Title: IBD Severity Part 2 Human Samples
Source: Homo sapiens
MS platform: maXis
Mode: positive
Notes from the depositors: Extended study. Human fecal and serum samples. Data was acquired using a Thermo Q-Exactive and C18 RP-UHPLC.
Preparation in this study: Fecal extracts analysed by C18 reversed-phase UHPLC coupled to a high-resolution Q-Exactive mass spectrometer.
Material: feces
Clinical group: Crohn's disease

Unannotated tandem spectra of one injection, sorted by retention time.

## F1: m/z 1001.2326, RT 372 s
pk 357.280 100, pk 358.283 27, pk 415.285 34, pk 590.411 14, pk 590.912 12, pk 599.414 10, pk 611.430 62, pk 611.930 44, pk 612.434 15, pk 777.549 12, pk 778.051 18, pk 786.561 14, pk 787.060 19, pk 787.557 12, pk 795.558 24, pk 796.065 24, pk 796.568 19, pk 804.566 34, pk 805.065 30, pk 805.550 24, pk 806.543 10, pk 807.569 12

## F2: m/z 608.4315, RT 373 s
pk 357.280 100, pk 358.283 28, pk 415.283 5, pk 431.247 11, pk 449.257 31, pk 450.263 8, pk 467.266 6

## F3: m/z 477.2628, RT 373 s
pk 395.227 16, pk 396.228 4, pk 413.237 36, pk 414.241 7, pk 431.248 77, pk 432.250 23, pk 433.252 4, pk 449.258 100, pk 450.261 30, pk 451.261 5, pk 467.268 15, pk 468.276 6

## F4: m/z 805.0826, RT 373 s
pk 357.280 44, pk 358.283 11, pk 415.282 100, pk 416.287 20, pk 433.293 22, pk 434.296 5, pk 787.518 5

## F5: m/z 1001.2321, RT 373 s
pk 357.281 100, pk 358.282 28, pk 415.283 28, pk 590.407 13, pk 590.913 11, pk 599.417 10, pk 611.428 64, pk 611.931 49, pk 612.429 17, pk 777.550 12, pk 778.055 14, pk 786.556 13, pk 787.058 30, pk 787.557 11, pk 795.556 29, pk 796.065 23, pk 796.563 15, pk 804.564 37, pk 805.067 37, pk 805.557 26, pk 806.535 13, pk 807.566 12

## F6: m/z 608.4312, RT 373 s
pk 357.280 100, pk 358.282 27, pk 359.285 3, pk 415.282 6, pk 431.248 12, pk 449.258 30, pk 450.263 9, pk 467.270 9

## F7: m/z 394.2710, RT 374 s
pk 81.071 12, pk 121.103 18, pk 133.102 11, pk 135.117 19, pk 149.133 16, pk 161.135 24, pk 163.151 8, pk 175.149 24, pk 193.127 6, pk 195.140 15, pk 201.166 13, pk 215.180 11, pk 217.195 7, pk 221.154 15, pk 243.212 14, pk 257.184 7, pk 261.188 8, pk 275.201 21, pk 339.264 6, pk 357.279 100, pk 358.285 15, pk 359.284 10

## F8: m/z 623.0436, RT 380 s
pk 125.993 4, pk 287.947 4, pk 289.946 4, pk 331.955 7, pk 351.963 4, pk 393.972 16, pk 413.979 11, pk 415.973 12, pk 455.988 17, pk 457.985 5, pk 475.995 21, pk 477.989 32, pk 478.989 5, pk 540.007 100, pk 541.008 13, pk 558.017 34, pk 559.020 5

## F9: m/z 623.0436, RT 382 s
pk 289.944 6, pk 331.953 8, pk 351.961 5, pk 373.964 5, pk 393.972 21, pk 413.979 13, pk 415.973 15, pk 455.988 18, pk 457.988 5, pk 475.993 19, pk 477.990 35, pk 478.983 4, pk 540.007 100, pk 541.010 11, pk 558.018 33

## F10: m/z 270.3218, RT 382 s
pk 84.961 13, pk 91.057 13, pk 102.129 15, pk 133.102 21, pk 184.206 13, pk 186.222 100, pk 187.225 26

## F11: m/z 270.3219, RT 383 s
pk 102.127 19, pk 105.070 6, pk 142.018 6, pk 184.208 18, pk 186.222 100, pk 187.226 12

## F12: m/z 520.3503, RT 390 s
pk 86.097 15, pk 104.108 32, pk 166.064 3, pk 184.075 100, pk 185.075 5, pk 234.930 3, pk 258.112 3, pk 502.331 3

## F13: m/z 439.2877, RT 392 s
pk 128.034 33, pk 201.162 32, pk 352.250 84, pk 353.253 33, pk 383.302 50, pk 383.330 63, pk 421.266 100, pk 437.200 28

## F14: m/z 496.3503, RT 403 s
pk 86.098 14, pk 104.108 31, pk 125.001 10, pk 184.074 100, pk 185.076 6, pk 313.273 7

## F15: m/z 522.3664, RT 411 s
pk 86.096 6, pk 104.107 33, pk 123.044 4, pk 125.001 10, pk 184.074 100, pk 185.079 7, pk 258.110 3, pk 262.922 3, pk 331.949 3, pk 339.283 4, pk 340.968 3, pk 504.348 7

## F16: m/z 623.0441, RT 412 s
pk 269.938 5, pk 331.956 8, pk 351.965 8, pk 353.955 5, pk 393.971 19, pk 413.979 12, pk 415.973 15, pk 455.985 11, pk 457.989 5, pk 475.993 16, pk 477.989 33, pk 478.985 6, pk 540.006 100, pk 541.008 14, pk 558.018 34

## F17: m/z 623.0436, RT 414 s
pk 269.938 5, pk 289.946 5, pk 331.954 10, pk 351.963 7, pk 393.971 17, pk 395.968 5, pk 413.976 12, pk 415.975 14, pk 455.986 16, pk 457.991 5, pk 475.994 16, pk 477.991 42, pk 540.006 100, pk 541.008 13, pk 558.016 35, pk 559.021 6

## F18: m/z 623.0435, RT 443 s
pk 290.928 5, pk 331.953 8, pk 351.960 9, pk 393.970 21, pk 413.976 13, pk 415.971 12, pk 455.987 17, pk 457.986 7, pk 475.996 21, pk 477.989 36, pk 478.992 6, pk 540.006 100, pk 541.008 12, pk 558.018 35

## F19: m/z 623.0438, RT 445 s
pk 289.946 7, pk 290.931 4, pk 331.953 6, pk 351.960 8, pk 353.955 5, pk 393.971 22, pk 395.968 4, pk 413.977 12, pk 415.971 12, pk 455.986 16, pk 457.989 6, pk 475.993 16, pk 477.987 33, pk 478.993 4, pk 540.005 100, pk 541.010 12, pk 558.014 30, pk 559.019 6

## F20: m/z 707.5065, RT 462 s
pk 257.831 86, pk 291.232 95, pk 364.909 92, pk 601.134 100

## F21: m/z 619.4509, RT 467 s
pk 289.943 3, pk 331.956 9, pk 351.960 3, pk 352.945 3, pk 353.957 4, pk 393.972 19, pk 395.973 3, pk 413.980 8, pk 415.974 11, pk 455.990 16, pk 457.981 4, pk 475.996 14, pk 477.989 33, pk 478.986 3, pk 540.007 100, pk 541.008 7, pk 558.018 25

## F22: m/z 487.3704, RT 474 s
pk 128.956 100

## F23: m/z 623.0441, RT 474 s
pk 289.944 4, pk 331.955 8, pk 351.958 5, pk 353.955 5, pk 393.969 17, pk 413.978 10, pk 415.974 11, pk 455.989 16, pk 457.982 7, pk 475.994 16, pk 477.990 38, pk 540.008 100, pk 541.008 11, pk 558.017 33

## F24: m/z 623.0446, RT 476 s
pk 269.939 5, pk 289.944 6, pk 291.942 5, pk 309.954 5, pk 331.955 8, pk 351.961 5, pk 393.972 16, pk 413.977 9, pk 415.972 11, pk 455.988 15, pk 457.984 6, pk 475.994 18, pk 477.987 36, pk 478.989 5, pk 540.006 100, pk 541.004 11, pk 558.018 30, pk 559.024 5

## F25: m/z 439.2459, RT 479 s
pk 177.010 5, pk 319.195 48, pk 320.201 8, pk 337.206 100, pk 338.209 29, pk 355.215 14, pk 437.239 4

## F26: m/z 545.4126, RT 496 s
pk 543.398 100

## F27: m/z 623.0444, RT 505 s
pk 291.938 5, pk 331.955 8, pk 351.959 7, pk 353.957 9, pk 393.972 20, pk 395.968 5, pk 413.977 11, pk 415.975 12, pk 455.987 18, pk 457.980 6, pk 475.995 17, pk 477.989 38, pk 478.987 5, pk 540.006 100, pk 541.011 9, pk 558.018 31

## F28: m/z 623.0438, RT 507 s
pk 331.953 7, pk 351.960 6, pk 393.970 16, pk 413.975 12, pk 415.974 16, pk 455.989 19, pk 457.981 6, pk 475.994 15, pk 477.991 39, pk 478.992 6, pk 540.006 100, pk 541.007 13, pk 558.014 43, pk 559.018 5

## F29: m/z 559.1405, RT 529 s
pk 132.989 90, pk 184.888 100, pk 185.895 92

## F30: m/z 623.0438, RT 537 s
pk 269.936 5, pk 331.952 8, pk 393.971 21, pk 413.979 9, pk 415.971 10, pk 455.988 12, pk 475.994 21, pk 477.990 37, pk 540.007 100, pk 541.011 10, pk 558.017 30

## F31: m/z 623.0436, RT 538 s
pk 289.945 7, pk 331.955 7, pk 333.950 6, pk 351.960 8, pk 393.971 21, pk 413.977 12, pk 415.973 17, pk 455.989 17, pk 457.983 8, pk 475.992 20, pk 477.991 32, pk 478.991 6, pk 540.006 100, pk 541.008 13, pk 558.015 38

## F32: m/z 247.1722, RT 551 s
pk 107.061 17, pk 124.088 100, pk 125.093 7, pk 148.087 15, pk 165.113 8, pk 203.879 6

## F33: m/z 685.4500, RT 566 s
pk 342.774 86, pk 358.756 70, pk 405.772 76, pk 519.269 100

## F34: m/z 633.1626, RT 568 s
pk 223.069 66, pk 224.066 53, pk 225.063 80, pk 357.069 100, pk 361.018 41, pk 373.099 40, pk 431.078 62, pk 501.308 44

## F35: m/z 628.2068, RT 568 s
pk 149.047 7, pk 167.055 6, pk 209.080 7, pk 223.064 66, pk 224.070 10, pk 227.030 6, pk 267.000 10, pk 281.051 12, pk 282.057 6, pk 285.012 15, pk 286.007 12, pk 297.083 16, pk 299.066 27, pk 300.063 19, pk 343.025 8, pk 355.071 100, pk 356.074 30, pk 357.057 13, pk 358.076 6, pk 359.034 22, pk 371.100 28, pk 625.049 14

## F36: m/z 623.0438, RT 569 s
pk 269.937 6, pk 289.944 5, pk 329.959 4, pk 331.956 10, pk 351.960 8, pk 393.971 15, pk 413.977 12, pk 415.975 13, pk 455.991 16, pk 457.983 6, pk 475.993 20, pk 477.989 37, pk 540.008 100, pk 541.006 14, pk 558.016 34

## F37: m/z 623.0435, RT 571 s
pk 311.948 5, pk 331.952 9, pk 351.962 5, pk 393.972 19, pk 413.977 10, pk 415.972 13, pk 455.989 15, pk 457.984 6, pk 475.994 18, pk 477.990 35, pk 540.006 100, pk 541.008 9, pk 558.018 30

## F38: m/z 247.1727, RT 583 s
pk 66.035 6, pk 80.949 4, pk 83.061 10, pk 107.061 14, pk 124.088 100, pk 125.088 6, pk 148.089 15, pk 211.885 4, pk 212.879 4

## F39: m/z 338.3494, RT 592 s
pk 67.056 52, pk 69.070 87, pk 71.086 28, pk 79.056 30, pk 81.071 48, pk 83.086 100, pk 86.061 29, pk 93.070 62, pk 95.086 81, pk 97.066 44, pk 97.103 86, pk 100.077 36, pk 107.085 50, pk 109.102 29, pk 111.081 41, pk 114.092 39, pk 121.103 74, pk 125.096 35, pk 135.116 35, pk 149.133 33, pk 163.150 21, pk 321.316 21

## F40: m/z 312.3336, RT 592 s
pk 69.070 28, pk 83.049 36, pk 83.086 37, pk 86.104 29, pk 88.077 63, pk 102.093 100, pk 107.094 39, pk 116.105 39, pk 135.120 31, pk 139.113 30, pk 150.136 31, pk 200.202 63

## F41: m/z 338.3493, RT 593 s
pk 67.056 23, pk 69.071 93, pk 71.087 23, pk 79.055 32, pk 81.071 64, pk 83.087 100, pk 86.061 25, pk 93.071 72, pk 95.087 74, pk 97.065 52, pk 97.102 85, pk 100.077 47, pk 107.087 55, pk 109.102 35, pk 111.081 50, pk 111.118 23, pk 114.093 47, pk 121.102 61, pk 125.097 33, pk 128.109 22, pk 135.118 62, pk 149.134 38

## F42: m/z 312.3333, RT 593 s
pk 83.086 38, pk 85.097 11, pk 88.076 100, pk 93.070 28, pk 97.065 16, pk 97.101 12, pk 102.090 60, pk 109.101 13, pk 116.109 13, pk 125.098 15, pk 200.201 12, pk 228.241 21

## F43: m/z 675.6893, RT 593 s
pk 83.086 5, pk 95.086 5, pk 97.102 5, pk 111.080 3, pk 111.117 4, pk 121.102 6, pk 135.117 5, pk 139.150 3, pk 149.133 5, pk 153.128 3, pk 163.147 4, pk 198.186 4, pk 212.203 3, pk 240.232 5, pk 254.251 3, pk 303.307 15, pk 321.317 24, pk 322.323 4, pk 338.343 100, pk 339.344 23

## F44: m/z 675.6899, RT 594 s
pk 83.087 4, pk 95.086 4, pk 97.102 4, pk 111.118 4, pk 114.092 4, pk 121.102 3, pk 123.117 3, pk 128.107 4, pk 135.117 6, pk 149.134 6, pk 163.149 4, pk 170.155 4, pk 240.234 3, pk 303.306 13, pk 304.310 5, pk 321.316 22, pk 322.320 5, pk 338.343 100, pk 339.346 23

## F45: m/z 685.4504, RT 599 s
pk 82.949 100, pk 179.070 85, pk 519.260 85, pk 588.505 84

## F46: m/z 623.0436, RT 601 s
pk 289.947 6, pk 331.954 7, pk 351.963 7, pk 393.973 26, pk 395.968 5, pk 413.979 13, pk 415.972 14, pk 455.987 20, pk 457.984 5, pk 475.996 24, pk 477.989 41, pk 540.006 100, pk 541.011 13, pk 558.015 38, pk 559.022 6

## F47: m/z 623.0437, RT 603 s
pk 289.946 5, pk 331.955 7, pk 373.968 5, pk 393.973 19, pk 395.966 5, pk 413.978 12, pk 415.975 10, pk 455.988 18, pk 475.997 20, pk 477.990 29, pk 478.983 5, pk 540.006 100, pk 541.011 12, pk 558.015 27

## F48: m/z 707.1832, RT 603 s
pk 149.046 54, pk 206.894 66, pk 223.065 66, pk 224.065 42, pk 225.063 73, pk 226.061 41, pk 281.053 77, pk 284.818 39, pk 299.062 40, pk 302.825 41, pk 355.070 100, pk 356.073 43, pk 357.074 68, pk 358.066 57, pk 359.032 60, pk 371.104 44, pk 373.098 59, pk 607.396 49, pk 663.455 43, pk 664.449 55, pk 703.492 40, pk 705.491 40

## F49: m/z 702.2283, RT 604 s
pk 73.049 10, pk 80.951 10, pk 223.063 34, pk 224.068 16, pk 225.048 22, pk 267.002 18, pk 281.050 20, pk 285.010 22, pk 286.007 13, pk 297.084 31, pk 299.063 44, pk 341.016 18, pk 355.070 100, pk 356.071 65, pk 357.063 31, pk 359.033 43, pk 360.041 15, pk 371.101 30, pk 373.091 14, pk 429.091 40, pk 430.087 26, pk 446.127 11

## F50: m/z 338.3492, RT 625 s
pk 67.056 21, pk 69.071 78, pk 71.088 15, pk 72.083 15, pk 79.054 38, pk 81.072 44, pk 83.086 100, pk 86.061 17, pk 93.071 67, pk 95.086 65, pk 97.065 32, pk 97.103 50, pk 100.076 25, pk 107.086 32, pk 109.102 34, pk 111.082 36, pk 114.092 34, pk 121.103 35, pk 125.097 20, pk 135.117 39, pk 139.113 17, pk 149.133 15

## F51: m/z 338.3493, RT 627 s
pk 69.071 50, pk 71.085 18, pk 79.056 30, pk 81.070 32, pk 83.087 100, pk 86.061 31, pk 91.055 19, pk 93.070 67, pk 95.086 53, pk 97.066 73, pk 97.102 62, pk 100.076 28, pk 107.087 55, pk 109.101 30, pk 111.081 25, pk 114.093 43, pk 121.103 50, pk 125.098 22, pk 135.118 46, pk 149.134 36, pk 163.148 19, pk 296.333 25

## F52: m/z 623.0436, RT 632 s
pk 125.993 5, pk 290.928 4, pk 291.937 5, pk 329.959 5, pk 331.957 7, pk 351.962 5, pk 393.972 16, pk 395.964 5, pk 413.975 8, pk 415.973 17, pk 455.989 15, pk 457.987 4, pk 475.990 23, pk 477.989 30, pk 540.007 100, pk 541.008 9, pk 558.017 31

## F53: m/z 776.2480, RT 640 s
pk 123.044 12, pk 167.055 16, pk 223.064 38, pk 239.097 17, pk 281.050 46, pk 297.081 18, pk 299.063 64, pk 300.069 18, pk 341.015 29, pk 355.071 100, pk 356.067 49, pk 357.072 28, pk 359.030 42, pk 360.029 21, pk 361.029 14, pk 371.099 78, pk 372.106 46, pk 415.037 17, pk 429.091 38, pk 430.086 18, pk 431.090 14, pk 445.124 50

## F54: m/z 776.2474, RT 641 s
pk 73.046 11, pk 149.050 10, pk 223.064 35, pk 224.067 14, pk 281.055 26, pk 285.012 22, pk 299.061 39, pk 300.066 10, pk 301.060 9, pk 341.020 22, pk 355.072 100, pk 356.070 48, pk 357.069 26, pk 358.069 10, pk 359.026 13, pk 360.032 16, pk 371.102 72, pk 372.103 27, pk 373.080 14, pk 429.089 47, pk 430.091 9, pk 445.124 18

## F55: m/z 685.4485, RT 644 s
pk 107.968 80, pk 237.105 100, pk 539.283 90, pk 579.350 68, pk 682.425 98, pk 683.432 74

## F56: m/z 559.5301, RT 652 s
pk 90.978 85, pk 158.964 100, pk 237.114 43, pk 253.106 42, pk 269.137 47, pk 277.144 42, pk 464.319 46, pk 557.414 74

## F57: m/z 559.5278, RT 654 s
pk 80.949 81, pk 158.965 100, pk 252.132 88, pk 330.842 77

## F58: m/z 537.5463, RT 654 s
pk 158.966 4, pk 179.067 4, pk 226.952 5, pk 281.297 28, pk 282.281 100, pk 283.284 19, pk 284.814 5, pk 299.306 33, pk 318.796 13, pk 319.800 12, pk 331.812 4, pk 332.841 3, pk 336.800 19, pk 354.817 6, pk 363.793 15, pk 381.799 23, pk 397.794 3, pk 408.788 9, pk 426.798 19, pk 427.801 4, pk 453.775 8, pk 471.803 5

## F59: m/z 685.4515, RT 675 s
pk 107.968 73, pk 123.046 76, pk 156.988 41, pk 206.894 57, pk 216.923 100, pk 226.950 96, pk 251.129 52, pk 330.854 64

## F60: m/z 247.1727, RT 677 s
pk 83.061 6, pk 107.060 14, pk 124.088 100, pk 125.089 4, pk 148.088 14, pk 165.114 7, pk 166.117 3
